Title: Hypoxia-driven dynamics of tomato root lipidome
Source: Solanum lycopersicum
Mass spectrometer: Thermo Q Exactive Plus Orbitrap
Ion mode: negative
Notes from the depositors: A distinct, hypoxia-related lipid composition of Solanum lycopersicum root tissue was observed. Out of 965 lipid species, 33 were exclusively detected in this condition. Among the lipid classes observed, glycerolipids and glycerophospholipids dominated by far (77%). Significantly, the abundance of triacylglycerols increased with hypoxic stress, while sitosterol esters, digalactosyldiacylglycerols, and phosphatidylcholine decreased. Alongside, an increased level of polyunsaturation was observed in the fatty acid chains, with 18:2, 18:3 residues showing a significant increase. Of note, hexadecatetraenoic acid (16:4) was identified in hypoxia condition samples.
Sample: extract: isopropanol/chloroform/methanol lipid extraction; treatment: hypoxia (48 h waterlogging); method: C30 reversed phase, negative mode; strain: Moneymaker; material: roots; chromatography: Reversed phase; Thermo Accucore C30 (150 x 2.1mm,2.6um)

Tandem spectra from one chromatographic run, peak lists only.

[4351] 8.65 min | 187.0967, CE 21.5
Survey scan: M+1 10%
Mass: 97.930; 98.938; 99.924; 113.925; 125.096; 142.897; 143.897; 158.892; 159.893; 187.097
RA: 8; 10; 12; 18; 44; 15; 13; 17; 23; 100

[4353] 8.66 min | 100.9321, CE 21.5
Mass: 70.819; 100.932
RA: 5; 100

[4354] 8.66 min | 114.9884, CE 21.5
Mass: 56.007; 64.036; 68.994; 97.930; 99.924; 114.988
RA: 3; 3; 32; 11; 100; 3

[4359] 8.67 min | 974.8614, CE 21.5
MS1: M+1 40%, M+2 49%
Mass: 95.971; 100.932; 115.919; 116.919; 155.106; 158.974; 159.975; 160.973; 364.703; 443.784
RA: 2; 19; 57; 4; 3; 100; 7; 5; 2; 2

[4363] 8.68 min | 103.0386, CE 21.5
Mass: 57.033; 100.924; 103.039
RA: 100; 86; 42

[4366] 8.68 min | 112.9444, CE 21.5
Mass: 68.994; 70.553
RA: 100; 1

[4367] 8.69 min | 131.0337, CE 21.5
Mass: 87.044; 99.924; 106.118; 113.925; 131.034
RA: 61; 85; 11; 100; 26

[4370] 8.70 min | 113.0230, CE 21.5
Mass: 68.994
RA: 100

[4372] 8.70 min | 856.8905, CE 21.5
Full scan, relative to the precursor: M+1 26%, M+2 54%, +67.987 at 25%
Mass: 68.994; 112.984; 169.217; 415.989; 628.129
RA: 12; 100; 12; 13; 13

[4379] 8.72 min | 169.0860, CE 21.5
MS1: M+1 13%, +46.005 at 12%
Mass: 50.971; 55.076; 99.907; 125.096; 166.823; 169.086
RA: 8; 9; 9; 100; 10; 40

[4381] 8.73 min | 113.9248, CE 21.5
Mass: 57.033; 68.994; 69.998; 97.930; 113.925
RA: 3; 91; 74; 14; 100

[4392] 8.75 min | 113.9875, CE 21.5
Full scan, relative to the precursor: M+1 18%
Mass: 52.988; 59.048; 68.994; 69.998; 97.930; 113.988
RA: 3; 3; 100; 95; 13; 14

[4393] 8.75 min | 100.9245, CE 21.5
Mass: 99.924; 100.903; 100.924; 100.932; 100.959; 100.966
RA: 43; 2; 62; 100; 1; 1

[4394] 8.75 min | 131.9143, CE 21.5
Mass: 67.052; 67.086; 69.947; 99.924; 100.932; 115.919
RA: 2; 2; 19; 20; 2; 100

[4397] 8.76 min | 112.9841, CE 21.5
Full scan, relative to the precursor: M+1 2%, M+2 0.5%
Mass: 68.994; 97.267; 112.984
RA: 100; 1; 10

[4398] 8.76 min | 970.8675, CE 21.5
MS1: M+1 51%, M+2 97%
Mass: 100.932; 113.925; 115.919; 116.927; 156.980; 158.974; 159.975; 160.973; 429.818; 660.048
RA: 16; 3; 50; 2; 5; 100; 5; 2; 2; 2

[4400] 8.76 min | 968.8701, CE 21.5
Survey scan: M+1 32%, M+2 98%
Mass: 99.925; 100.932; 113.925; 115.919; 156.980; 158.974; 159.975; 250.757; 499.980; 723.166
RA: 2; 15; 3; 51; 6; 100; 4; 2; 2; 2

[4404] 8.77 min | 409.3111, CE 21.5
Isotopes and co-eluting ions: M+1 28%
Mass: 409.198; 409.311; 409.401; 409.424
RA: 1; 100; 1; 1

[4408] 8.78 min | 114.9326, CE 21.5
Mass: 68.994; 97.930; 99.924; 114.933
RA: 24; 8; 61; 100

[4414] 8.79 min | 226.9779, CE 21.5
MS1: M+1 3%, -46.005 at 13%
Mass: 53.014; 68.994; 71.016; 71.019; 112.984; 141.131
RA: 1; 5; 8; 2; 100; 1

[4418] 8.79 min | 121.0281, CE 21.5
Mass: 57.274; 57.876; 68.483; 70.191; 70.195; 72.785; 76.848; 94.028; 97.268; 121.028
RA: 3; 3; 3; 16; 13; 3; 3; 4; 3; 100

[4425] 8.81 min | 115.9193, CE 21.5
Mass: 99.924; 115.919
RA: 10; 100

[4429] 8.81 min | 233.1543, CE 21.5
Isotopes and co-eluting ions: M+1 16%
Mass: 62.271; 67.740; 70.361; 70.366; 80.137; 83.049; 91.260; 104.966; 219.665; 233.154
RA: 2; 1; 8; 6; 2; 2; 2; 2; 2; 100

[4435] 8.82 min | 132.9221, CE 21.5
Mass: 69.008; 100.932; 115.919; 116.920; 132.922
RA: 12; 7; 100; 4; 21

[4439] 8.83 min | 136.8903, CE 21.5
Mass: 70.915; 93.033; 93.044; 136.891
RA: 22; 16; 5; 100

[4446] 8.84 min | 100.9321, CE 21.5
Mass: 73.907; 86.069; 100.932
RA: 1; 1; 100

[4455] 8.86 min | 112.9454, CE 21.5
Mass: 68.994; 70.582
RA: 100; 1

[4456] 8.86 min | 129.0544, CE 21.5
Mass: 76.085; 84.983; 85.028; 99.924; 129.055
RA: 28; 45; 50; 100; 55

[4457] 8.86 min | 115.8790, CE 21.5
Mass: 69.918; 69.922; 99.924; 115.875
RA: 13; 19; 100; 7

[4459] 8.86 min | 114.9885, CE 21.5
Mass: 68.994; 82.903; 97.930; 99.924
RA: 16; 2; 11; 100

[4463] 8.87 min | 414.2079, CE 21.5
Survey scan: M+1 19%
Mass: 99.924; 100.932; 115.919; 116.927; 144.922; 200.784; 241.304; 369.210; 387.062
RA: 100; 36; 100; 25; 48; 14; 15; 28; 19

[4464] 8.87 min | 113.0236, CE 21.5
Mass: 59.049; 68.994; 70.652
RA: 1; 100; 1

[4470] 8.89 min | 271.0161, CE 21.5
Mass: 55.532; 62.025; 68.143; 70.586; 93.349; 112.984; 118.610; 126.539
RA: 8; 8; 8; 40; 7; 100; 8; 8

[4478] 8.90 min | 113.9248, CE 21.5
Mass: 68.994; 69.998; 71.895; 97.930; 113.925
RA: 44; 36; 1; 12; 100

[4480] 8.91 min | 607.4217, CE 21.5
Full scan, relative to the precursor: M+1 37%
Mass: 51.981; 85.006; 170.070; 174.070
RA: 68; 76; 74; 100

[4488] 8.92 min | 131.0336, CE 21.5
Mass: 87.044; 99.924; 113.925; 131.034
RA: 14; 69; 100; 11

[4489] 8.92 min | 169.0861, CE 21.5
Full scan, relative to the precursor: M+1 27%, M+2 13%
Mass: 71.004; 71.048; 113.924; 123.960; 125.096; 134.035; 169.086
RA: 11; 10; 9; 13; 100; 12; 42

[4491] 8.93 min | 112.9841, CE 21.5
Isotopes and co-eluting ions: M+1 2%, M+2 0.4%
Mass: 68.994; 112.984
RA: 100; 9

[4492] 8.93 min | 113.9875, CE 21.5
Mass: 59.048; 68.994; 69.998; 87.969; 97.930; 113.988
RA: 5; 100; 94; 4; 24; 18

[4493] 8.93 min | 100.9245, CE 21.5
Mass: 70.538; 100.924
RA: 7; 100

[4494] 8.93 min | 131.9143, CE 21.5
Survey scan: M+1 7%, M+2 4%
Mass: 69.946; 99.924; 100.932; 115.919
RA: 12; 22; 4; 100

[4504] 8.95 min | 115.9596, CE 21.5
Mass: 99.924; 115.958
RA: 100; 5

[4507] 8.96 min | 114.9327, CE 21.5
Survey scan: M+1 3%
Mass: 58.912; 68.994; 97.930; 99.924; 114.933
RA: 3; 25; 9; 76; 100

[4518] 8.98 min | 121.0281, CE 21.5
Mass: 79.919; 105.064; 112.071; 121.028
RA: 4; 4; 3; 100

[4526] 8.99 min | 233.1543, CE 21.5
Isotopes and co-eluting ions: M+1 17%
Mass: 51.247; 70.430; 89.383; 93.428; 94.343; 110.191; 177.463; 188.941; 233.154
RA: 2; 14; 2; 2; 2; 2; 2; 3; 100

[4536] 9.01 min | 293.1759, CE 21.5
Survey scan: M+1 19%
Mass: 112.984; 200.858; 221.154; 236.105; 293.177
RA: 7; 9; 62; 100; 53

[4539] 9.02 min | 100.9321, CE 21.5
Mass: 69.930; 99.123; 100.932
RA: 1; 1; 100

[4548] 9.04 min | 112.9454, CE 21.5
Mass: 59.049; 68.994; 70.821
RA: 1; 100; 1

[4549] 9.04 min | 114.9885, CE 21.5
Mass: 68.994; 97.930; 99.924; 114.988
RA: 38; 9; 100; 6

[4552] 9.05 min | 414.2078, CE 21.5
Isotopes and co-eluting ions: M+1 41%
Mass: 99.924; 100.932; 115.919; 116.927; 144.922; 219.184; 231.289; 302.128; 369.210
RA: 100; 36; 82; 55; 47; 57; 33; 43; 42

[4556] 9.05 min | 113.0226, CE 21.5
Mass: 68.994
RA: 100

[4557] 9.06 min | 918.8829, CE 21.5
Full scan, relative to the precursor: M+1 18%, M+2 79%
Mass: 154.988; 165.896; 273.075; 764.948; 800.925; 805.392
RA: 69; 67; 74; 100; 94; 87

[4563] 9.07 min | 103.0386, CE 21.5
Mass: 57.033; 59.049; 100.925; 103.039
RA: 100; 22; 70; 37

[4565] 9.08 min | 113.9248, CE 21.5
Mass: 68.994; 69.998; 97.930; 113.925
RA: 82; 76; 10; 100

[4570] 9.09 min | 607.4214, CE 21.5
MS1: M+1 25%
Mass: 113.959; 163.984; 233.222; 289.079; 596.043
RA: 79; 78; 79; 76; 100

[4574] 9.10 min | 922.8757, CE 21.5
Mass: 70.557; 71.121; 71.127; 71.130; 105.129; 167.543; 172.889; 392.025
RA: 21; 25; 100; 40; 21; 25; 23; 28

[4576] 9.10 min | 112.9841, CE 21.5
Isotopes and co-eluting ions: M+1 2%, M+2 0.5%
Mass: 68.994; 112.984
RA: 100; 9

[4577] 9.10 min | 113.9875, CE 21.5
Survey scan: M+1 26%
Mass: 68.994; 69.998; 97.930; 113.987
RA: 100; 83; 13; 16

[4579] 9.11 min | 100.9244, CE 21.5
Mass: 57.999; 100.924
RA: 1; 100

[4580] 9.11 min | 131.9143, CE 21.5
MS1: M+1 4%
Mass: 69.947; 99.924; 100.932; 115.919; 118.144
RA: 17; 21; 6; 100; 2

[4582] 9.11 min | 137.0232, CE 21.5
Mass: 79.097; 93.033; 93.044; 137.024
RA: 18; 100; 41; 84

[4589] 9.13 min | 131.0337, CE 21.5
Mass: 53.897; 87.044; 99.924; 113.925; 131.034
RA: 10; 27; 78; 100; 28

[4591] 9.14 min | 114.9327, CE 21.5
Mass: 68.059; 68.994; 97.930; 99.924; 114.933
RA: 3; 32; 13; 64; 100

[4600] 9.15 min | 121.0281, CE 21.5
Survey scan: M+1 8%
Mass: 70.227; 71.692; 83.970; 97.265; 112.586; 121.028
RA: 24; 3; 3; 3; 3; 100

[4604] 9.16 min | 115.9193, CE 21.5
Mass: 99.924; 115.919
RA: 10; 100

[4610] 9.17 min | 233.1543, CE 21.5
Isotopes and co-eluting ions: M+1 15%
Mass: 61.974; 70.006; 94.076; 188.940; 233.154
RA: 2; 2; 2; 2; 100

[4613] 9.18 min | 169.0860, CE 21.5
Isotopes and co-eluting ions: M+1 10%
Mass: 57.260; 57.545; 71.123; 71.127; 80.599; 125.059; 125.095; 169.086
RA: 11; 9; 26; 35; 10; 13; 100; 37

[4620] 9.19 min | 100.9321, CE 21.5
Mass: 99.924; 100.924; 100.932; 101.023
RA: 41; 55; 100; 1

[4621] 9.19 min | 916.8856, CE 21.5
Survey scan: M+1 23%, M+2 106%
Mass: 220.272; 326.772; 339.160; 344.124; 726.964; 760.955; 762.950; 796.939; 798.923; 834.896
RA: 46; 42; 42; 46; 90; 82; 91; 47; 100; 61

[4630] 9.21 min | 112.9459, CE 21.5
Mass: 68.994
RA: 100

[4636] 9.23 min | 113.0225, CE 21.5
Mass: 68.994
RA: 100

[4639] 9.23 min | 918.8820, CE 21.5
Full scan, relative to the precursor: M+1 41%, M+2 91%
Mass: 219.184; 310.735; 682.024; 691.001; 726.975; 728.972; 762.946; 798.927; 800.925; 836.901
RA: 75; 56; 57; 69; 100; 98; 63; 62; 78; 72

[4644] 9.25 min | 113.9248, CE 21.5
Mass: 68.994; 69.998; 71.067; 71.071; 97.930; 113.925
RA: 75; 75; 10; 4; 9; 100

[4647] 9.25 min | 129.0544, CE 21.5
Mass: 85.028; 99.924; 118.085; 129.054
RA: 55; 100; 47; 64

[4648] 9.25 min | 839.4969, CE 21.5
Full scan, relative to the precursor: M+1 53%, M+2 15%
Mass: 96.963; 104.142; 126.048; 476.891; 534.588; 615.423; 761.657; 839.499
RA: 2; 2; 2; 2; 2; 2; 2; 100

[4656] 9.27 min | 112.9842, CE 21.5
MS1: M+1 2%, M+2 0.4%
Mass: 68.994; 69.685; 112.984
RA: 100; 2; 11

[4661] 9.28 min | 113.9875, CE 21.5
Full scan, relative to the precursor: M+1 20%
Mass: 59.049; 68.994; 69.998; 97.930; 113.988
RA: 2; 100; 83; 8; 15

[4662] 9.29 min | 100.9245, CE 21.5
Mass: 99.924; 100.902; 100.924; 100.932; 100.966
RA: 43; 1; 64; 100; 2

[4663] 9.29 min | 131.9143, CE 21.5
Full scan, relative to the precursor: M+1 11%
Mass: 69.944; 69.948; 99.924; 100.932; 115.919; 120.051
RA: 4; 17; 22; 3; 100; 2

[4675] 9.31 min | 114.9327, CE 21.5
Mass: 68.994; 82.023; 99.924; 114.933
RA: 64; 5; 64; 100

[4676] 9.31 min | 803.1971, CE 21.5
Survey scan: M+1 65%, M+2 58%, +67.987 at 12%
Mass: 91.021; 121.016; 165.040; 178.994; 223.028; 239.059; 297.046; 352.274; 472.820; 557.431
RA: 29; 5; 100; 5; 59; 62; 5; 5; 4; 6

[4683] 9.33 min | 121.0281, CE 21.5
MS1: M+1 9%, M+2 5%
Mass: 52.279; 53.250; 54.170; 54.619; 60.036; 71.124; 71.128; 73.403; 74.110; 121.028
RA: 3; 3; 3; 3; 3; 8; 14; 3; 4; 100

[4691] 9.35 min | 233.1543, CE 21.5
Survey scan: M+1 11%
Mass: 83.048; 165.019; 165.033; 171.802; 233.154
RA: 2; 2; 2; 2; 100

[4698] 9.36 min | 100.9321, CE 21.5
Mass: 86.943; 100.932
RA: 1; 100

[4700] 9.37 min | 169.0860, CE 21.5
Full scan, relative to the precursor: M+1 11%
Mass: 117.051; 118.069; 125.096; 169.087
RA: 9; 9; 100; 44

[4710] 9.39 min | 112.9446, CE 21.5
Mass: 68.994; 70.329
RA: 100; 1

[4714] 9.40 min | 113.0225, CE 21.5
Mass: 68.994
RA: 100

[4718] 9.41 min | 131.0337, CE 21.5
Mass: 58.998; 71.889; 85.064; 87.043; 99.924; 113.925; 131.033
RA: 18; 21; 21; 73; 100; 83; 32

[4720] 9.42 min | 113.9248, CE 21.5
Mass: 68.994; 69.998; 97.930; 113.925
RA: 100; 78; 7; 69

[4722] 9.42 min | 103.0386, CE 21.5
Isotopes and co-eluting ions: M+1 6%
Mass: 57.033; 59.049; 100.924; 103.039
RA: 100; 16; 43; 27

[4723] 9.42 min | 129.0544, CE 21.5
Mass: 63.028; 67.913; 85.028; 113.841; 129.054
RA: 52; 54; 67; 63; 100

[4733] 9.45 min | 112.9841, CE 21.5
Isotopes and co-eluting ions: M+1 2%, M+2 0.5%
Mass: 59.049; 68.994; 112.984
RA: 1; 100; 11

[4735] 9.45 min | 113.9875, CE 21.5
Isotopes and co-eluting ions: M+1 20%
Mass: 56.991; 68.086; 68.994; 69.998; 97.930; 113.988
RA: 3; 3; 100; 96; 8; 22

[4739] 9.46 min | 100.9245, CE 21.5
Mass: 56.909; 70.039; 84.018; 85.871; 98.980; 100.924
RA: 2; 2; 2; 2; 2; 100

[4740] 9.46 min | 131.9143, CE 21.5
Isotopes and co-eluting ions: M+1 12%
Mass: 69.945; 69.949; 99.924; 100.932; 115.919
RA: 27; 5; 20; 8; 100

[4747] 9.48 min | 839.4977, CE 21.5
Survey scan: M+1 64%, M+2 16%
Mass: 61.987; 491.057; 724.157; 839.499
RA: 1; 2; 1; 100

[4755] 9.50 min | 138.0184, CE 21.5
Mass: 50.738; 63.436; 69.737; 97.268; 108.020; 110.227; 119.871; 138.018
RA: 5; 5; 61; 5; 12; 5; 5; 100

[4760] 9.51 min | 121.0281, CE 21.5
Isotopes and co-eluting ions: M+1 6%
Mass: 50.021; 94.028; 121.028
RA: 3; 4; 100

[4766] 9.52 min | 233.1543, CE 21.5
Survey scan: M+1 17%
Mass: 83.049; 117.902; 169.797; 188.942; 224.248; 233.154
RA: 2; 2; 2; 3; 2; 100

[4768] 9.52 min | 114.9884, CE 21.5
Mass: 68.994; 71.049; 97.930; 99.924
RA: 69; 5; 12; 100
